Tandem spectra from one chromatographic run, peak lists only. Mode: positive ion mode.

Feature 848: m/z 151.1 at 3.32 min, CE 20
(123.1, 93%) (105.1, 31%) (89.1, 100%)

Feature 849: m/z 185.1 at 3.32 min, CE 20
(185.1, 9%) (151.1, 3%) (143.1, 14%) (131.1, 6%) (128.1, 4%) (127.1, 10%) (126.1, 100%) (125.1, 13%) (123.1, 11%) (114.1, 8%) (100.1, 7%) (98.1, 39%) (95.1, 5%) (72.1, 6%)

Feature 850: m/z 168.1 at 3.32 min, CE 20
(151.1, 28%) (133.1, 6%) (125.1, 6%) (123.1, 25%) (97.1, 6%) (95.1, 24%) (93.1, 7%) (90.1, 7%) (89.1, 100%) (81.1, 13%) (79.1, 12%) (67.1, 7%)

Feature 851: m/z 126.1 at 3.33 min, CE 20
(126.1, 100%) (98.1, 65%) (70.1, 71%)

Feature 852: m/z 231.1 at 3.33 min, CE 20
(199.1, 75%) (177.1, 77%) (135.1, 62%) (131.1, 54%) (107.1, 57%) (93.1, 100%)

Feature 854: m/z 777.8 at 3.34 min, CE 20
(777.6, 18%) (205.1, 16%) (191.1, 28%) (177.1, 21%) (159.1, 18%) (147.1, 38%) (145.1, 23%) (133.1, 60%) (129.1, 15%) (117.1, 18%) (115.1, 20%) (103.1, 61%) (101.1, 22%) (89.1, 100%) (87.1, 20%)

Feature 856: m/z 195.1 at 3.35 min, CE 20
(89.1, 100%)

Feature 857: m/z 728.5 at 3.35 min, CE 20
(728.3, 12%) (191.1, 32%) (177.1, 20%) (147.1, 38%) (133.1, 53%) (131.1, 12%) (103.1, 52%) (101.1, 20%) (101.1, 13%) (89.1, 100%) (87.1, 17%) (87.0, 19%)

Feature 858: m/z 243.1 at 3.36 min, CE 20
(227.1, 13%) (187.1, 9%) (169.1, 18%) (159.1, 7%) (152.1, 10%) (151.1, 33%) (141.1, 11%) (141.1, 11%) (124.1, 7%) (123.1, 100%) (121.1, 6%) (113.1, 10%) (105.1, 13%) (95.1, 55%) (85.0, 8%) (81.1, 21%) (79.1, 16%)

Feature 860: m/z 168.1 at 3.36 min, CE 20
(151.1, 22%) (133.1, 8%) (125.1, 4%) (123.1, 12%) (107.1, 5%) (105.1, 3%) (97.1, 5%) (95.1, 11%) (90.1, 6%) (89.1, 100%) (81.1, 5%) (79.1, 6%) (67.1, 5%)

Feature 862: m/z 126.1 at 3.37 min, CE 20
(126.1, 100%) (98.1, 97%) (70.1, 42%)

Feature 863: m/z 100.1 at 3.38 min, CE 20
(100.1, 100%)

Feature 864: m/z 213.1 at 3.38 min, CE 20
(177.1, 100%) (149.1, 53%) (131.1, 55%) (89.1, 71%)

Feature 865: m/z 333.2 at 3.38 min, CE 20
(333.2, 100%) (315.1, 17%) (190.1, 20%) (186.1, 23%)

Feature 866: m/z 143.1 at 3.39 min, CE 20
(126.1, 100%) (98.1, 87%)

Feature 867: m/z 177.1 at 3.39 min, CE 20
(118.1, 35%) (114.1, 100%) (100.1, 58%)

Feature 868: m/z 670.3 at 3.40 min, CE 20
(191.1, 26%) (177.1, 29%) (147.1, 36%) (133.1, 51%) (103.1, 39%) (101.1, 23%) (101.1, 20%) (89.1, 100%)

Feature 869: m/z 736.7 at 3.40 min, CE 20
(734.5, 14%) (191.1, 20%) (177.1, 20%) (147.1, 31%) (133.1, 55%) (131.1, 13%) (129.1, 15%) (117.1, 18%) (115.1, 22%) (103.1, 52%) (101.1, 15%) (101.1, 16%) (89.1, 100%) (87.1, 18%) (87.0, 22%) (85.1, 14%)

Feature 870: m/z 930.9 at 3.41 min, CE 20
(653.6, 85%) (133.1, 87%) (103.1, 100%) (89.1, 85%)

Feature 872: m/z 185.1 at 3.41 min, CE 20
(185.1, 8%) (143.1, 14%) (127.1, 9%) (126.1, 100%) (125.1, 13%) (123.1, 4%) (100.1, 8%) (98.1, 38%) (70.1, 4%)

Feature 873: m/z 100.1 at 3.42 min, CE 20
(100.1, 100%) (82.1, 7%)

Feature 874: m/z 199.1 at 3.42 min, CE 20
(101.1, 7%) (100.1, 100%)

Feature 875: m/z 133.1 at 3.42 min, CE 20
(86.1, 100%)

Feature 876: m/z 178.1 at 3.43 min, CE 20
(118.1, 15%) (114.1, 53%) (101.1, 9%) (100.1, 100%)

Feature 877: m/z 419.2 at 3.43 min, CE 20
(419.3, 25%) (401.2, 16%) (387.2, 100%) (369.2, 38%) (257.2, 66%) (229.1, 23%) (215.1, 20%) (187.1, 17%) (171.1, 26%) (171.1, 29%) (153.1, 20%) (125.1, 25%) (69.1, 20%)

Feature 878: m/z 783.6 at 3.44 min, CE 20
(783.4, 14%) (357.3, 16%) (191.1, 19%) (177.1, 18%) (147.1, 38%) (145.1, 17%) (133.1, 52%) (131.1, 16%) (115.1, 15%) (103.1, 41%) (101.1, 17%) (101.1, 17%) (89.1, 100%) (87.1, 27%) (87.0, 18%)

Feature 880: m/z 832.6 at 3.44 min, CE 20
(575.5, 36%) (205.2, 29%) (191.1, 21%) (177.1, 27%) (161.1, 23%) (147.1, 36%) (145.1, 21%) (133.1, 69%) (103.1, 49%) (101.1, 38%) (89.1, 100%) (87.1, 32%)

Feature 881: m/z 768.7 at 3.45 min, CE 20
(249.2, 14%) (235.2, 15%) (205.1, 17%) (191.1, 23%) (177.1, 21%) (159.1, 14%) (147.1, 26%) (145.1, 20%) (133.1, 68%) (131.1, 16%) (129.1, 14%) (103.1, 58%) (101.1, 18%) (89.1, 100%) (87.1, 19%)

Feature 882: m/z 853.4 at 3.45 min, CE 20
(851.6, 7%) (835.5, 12%) (578.5, 25%) (577.5, 52%) (576.5, 36%) (575.5, 100%) (191.1, 12%) (159.1, 8%) (147.1, 12%) (133.1, 20%) (131.1, 10%) (103.1, 15%) (89.1, 25%) (87.1, 9%)

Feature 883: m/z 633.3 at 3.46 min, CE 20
(633.3, 100%) (147.1, 14%) (133.1, 19%) (103.1, 18%) (89.1, 27%)

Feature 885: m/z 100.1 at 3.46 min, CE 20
(100.1, 100%) (82.1, 4%) (72.1, 2%) (72.0, 2%)

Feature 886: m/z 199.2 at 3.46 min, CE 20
(101.1, 6%) (100.1, 100%)

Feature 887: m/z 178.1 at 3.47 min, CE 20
(118.1, 8%) (114.1, 45%) (101.1, 7%) (100.1, 100%) (71.1, 4%)

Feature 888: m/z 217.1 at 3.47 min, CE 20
(93.1, 100%)

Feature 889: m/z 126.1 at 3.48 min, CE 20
(126.1, 96%) (98.1, 100%) (70.1, 36%)

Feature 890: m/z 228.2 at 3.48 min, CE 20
(177.1, 42%) (131.1, 31%) (123.1, 58%) (95.1, 100%) (81.1, 40%) (79.1, 29%) (69.1, 25%)

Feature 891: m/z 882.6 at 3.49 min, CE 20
(864.6, 7%) (863.6, 11%) (627.5, 7%) (606.6, 13%) (605.6, 25%) (604.5, 44%) (603.5, 100%) (602.5, 10%) (191.1, 7%) (177.1, 8%) (147.1, 8%) (133.1, 15%) (103.1, 8%) (89.1, 15%)

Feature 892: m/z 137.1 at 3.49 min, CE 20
(109.1, 80%) (79.0, 100%)

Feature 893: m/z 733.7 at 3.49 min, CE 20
(205.2, 24%) (191.1, 28%) (177.1, 21%) (147.1, 21%) (133.1, 75%) (103.1, 49%) (101.1, 18%) (89.1, 100%)

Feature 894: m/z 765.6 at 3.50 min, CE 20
(763.5, 28%) (191.1, 30%) (177.1, 34%) (159.1, 28%) (147.1, 35%) (133.1, 84%) (131.1, 23%) (103.1, 58%) (101.1, 26%) (101.1, 26%) (89.1, 100%)

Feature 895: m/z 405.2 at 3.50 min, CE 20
(403.1, 80%) (255.2, 83%) (229.2, 100%)

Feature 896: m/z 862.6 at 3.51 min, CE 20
(605.6, 40%) (604.5, 42%) (603.5, 100%) (147.1, 46%) (133.1, 58%) (103.1, 41%) (89.1, 92%)

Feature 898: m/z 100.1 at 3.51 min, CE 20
(100.1, 100%) (82.1, 7%) (72.1, 2%) (72.0, 1%)

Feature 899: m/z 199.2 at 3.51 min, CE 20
(101.1, 5%) (100.1, 100%)

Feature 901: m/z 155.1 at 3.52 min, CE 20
(128.1, 35%) (111.0, 15%) (109.1, 40%) (100.1, 100%) (83.1, 11%) (82.1, 17%) (81.1, 22%) (70.1, 11%)

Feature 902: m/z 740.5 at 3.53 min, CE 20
(191.1, 50%) (177.1, 43%) (147.1, 21%) (133.1, 82%) (103.1, 58%) (89.1, 100%)

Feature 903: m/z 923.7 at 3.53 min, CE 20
(133.1, 59%) (89.1, 100%)

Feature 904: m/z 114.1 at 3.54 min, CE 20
(70.1, 100%)

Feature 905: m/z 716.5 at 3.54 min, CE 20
(191.1, 39%) (177.1, 31%) (147.1, 39%) (133.1, 68%) (103.1, 54%) (89.1, 100%) (87.1, 27%) (87.0, 23%)

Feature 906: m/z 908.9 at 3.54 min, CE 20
(631.6, 14%) (630.6, 48%) (629.6, 100%) (628.5, 93%) (627.5, 29%) (147.1, 18%) (133.1, 14%) (103.1, 20%) (89.1, 19%)

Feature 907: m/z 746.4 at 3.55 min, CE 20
(205.1, 19%) (191.1, 23%) (177.1, 31%) (147.1, 37%) (145.1, 17%) (133.1, 59%) (103.1, 59%) (101.1, 17%) (89.1, 100%) (87.1, 19%) (87.0, 17%)

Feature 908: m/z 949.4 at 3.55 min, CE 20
(133.1, 100%)

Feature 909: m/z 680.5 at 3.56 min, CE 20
(664.5, 38%) (663.5, 100%) (607.4, 20%) (147.1, 23%) (133.1, 44%) (103.1, 39%) (89.1, 63%) (87.0, 21%)

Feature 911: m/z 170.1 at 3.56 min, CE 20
(153.1, 34%) (135.1, 30%) (125.1, 26%) (123.1, 48%) (107.1, 30%) (100.1, 29%) (97.1, 30%) (95.1, 35%) (93.1, 35%) (89.1, 100%) (81.1, 47%) (79.1, 56%)

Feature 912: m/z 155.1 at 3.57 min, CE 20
(128.1, 28%) (111.0, 19%) (109.1, 40%) (109.1, 12%) (100.1, 100%) (81.1, 15%)

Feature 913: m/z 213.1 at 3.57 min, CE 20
(177.1, 100%) (159.1, 54%) (149.1, 57%) (114.1, 74%)

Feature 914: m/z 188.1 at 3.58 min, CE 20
(173.1, 37%) (155.1, 60%) (151.1, 17%) (137.1, 100%) (130.1, 13%) (127.1, 26%) (127.1, 32%) (126.1, 14%) (125.1, 13%) (123.1, 40%) (111.0, 30%) (109.1, 86%) (100.1, 19%) (95.1, 27%) (81.1, 71%) (79.1, 15%)

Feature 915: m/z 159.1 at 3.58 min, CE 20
(101.1, 4%) (100.1, 100%)

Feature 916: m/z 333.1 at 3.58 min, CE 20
(333.2, 100%) (315.1, 19%) (100.1, 69%)

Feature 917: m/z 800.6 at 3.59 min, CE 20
(235.2, 25%) (191.1, 28%) (177.1, 33%) (159.1, 26%) (147.1, 31%) (133.1, 83%) (115.1, 27%) (103.1, 64%) (101.1, 26%) (89.1, 100%) (87.1, 27%) (87.0, 33%)

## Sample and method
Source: Homo sapiens
Mass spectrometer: Bruker Impact II QqTOF
Preparation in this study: Serum extracted with methanol and methyl tert-butyl ether, polar phase reconstituted in acetonitrile/water; HILIC (SeQuant ZIC-pHILIC) LC-MS/MS on Bruker Impact II QqTOF, data-dependent acquisition, positive mode.
Material: serum
Method: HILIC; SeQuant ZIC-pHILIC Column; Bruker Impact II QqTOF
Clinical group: compensated NAFLD-related cirrhosis
Sample: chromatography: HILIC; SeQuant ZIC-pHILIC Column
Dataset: Cirrhosis-related metabolomics study
Repository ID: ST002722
